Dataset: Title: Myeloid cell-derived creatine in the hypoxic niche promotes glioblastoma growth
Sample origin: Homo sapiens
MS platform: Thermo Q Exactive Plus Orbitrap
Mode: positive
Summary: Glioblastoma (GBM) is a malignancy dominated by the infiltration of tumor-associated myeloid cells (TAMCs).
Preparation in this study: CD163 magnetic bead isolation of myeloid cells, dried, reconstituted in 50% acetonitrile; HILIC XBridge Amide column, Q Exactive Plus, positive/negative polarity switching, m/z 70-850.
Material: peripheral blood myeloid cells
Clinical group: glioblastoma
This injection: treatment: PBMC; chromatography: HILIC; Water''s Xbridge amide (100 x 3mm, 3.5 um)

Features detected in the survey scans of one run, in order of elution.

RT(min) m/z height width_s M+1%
7.87 323.002 1.4e4 12 -
7.87 183.124 1.3e4 36 -
7.90 140.001 2.4e5 48 -
7.90 75.055 4.9e4 40 -
7.90 195.968 4.3e4 64 -
7.90 339.017 4.1e4 54 -
7.90 180.987 3.8e4 66 -
7.90 156.113 3.4e4 14 -
7.90 282.026 3.2e4 20 -
7.90 111.092 2.5e4 52 -
7.93 158.117 1.3e5 12 -
7.93 445.233 9.2e4 12 -
7.93 146.118 6.8e4 12 -
7.93 185.021 6.8e4 42 -
7.93 146.160 5.8e4 24 -
7.93 304.742 5.8e4 48 -
7.93 226.048 4.1e4 66 -
7.93 334.222 3.3e4 8 -
7.93 227.069 3.2e4 42 -
7.93 279.093 2.4e4 58 -
7.93 133.032 2.3e4 20 -
7.93 236.945 2.2e4 20 -
7.93 248.170 2.0e4 12 -
7.93 142.123 1.9e4 32 -
7.93 115.095 1.7e4 20 -
7.96 150.058 3.1e5 28 10
7.96 72.081 2.2e5 86 -
7.96 138.938 2.0e5 74 -
7.96 202.969 2.0e5 52 -
7.96 346.331 1.6e5 18 -
7.96 147.162 1.4e5 26 -
7.96 120.102 1.2e5 10 -
7.96 260.044 1.2e5 72 -
7.96 213.934 8.6e4 72 -
7.96 240.065 8.2e4 66 -
7.96 263.032 7.5e4 28 -
7.96 116.107 6.1e4 20 -
7.96 69.045 5.1e4 36 -
7.96 127.123 4.3e4 28 -
7.96 188.825 4.1e4 34 -
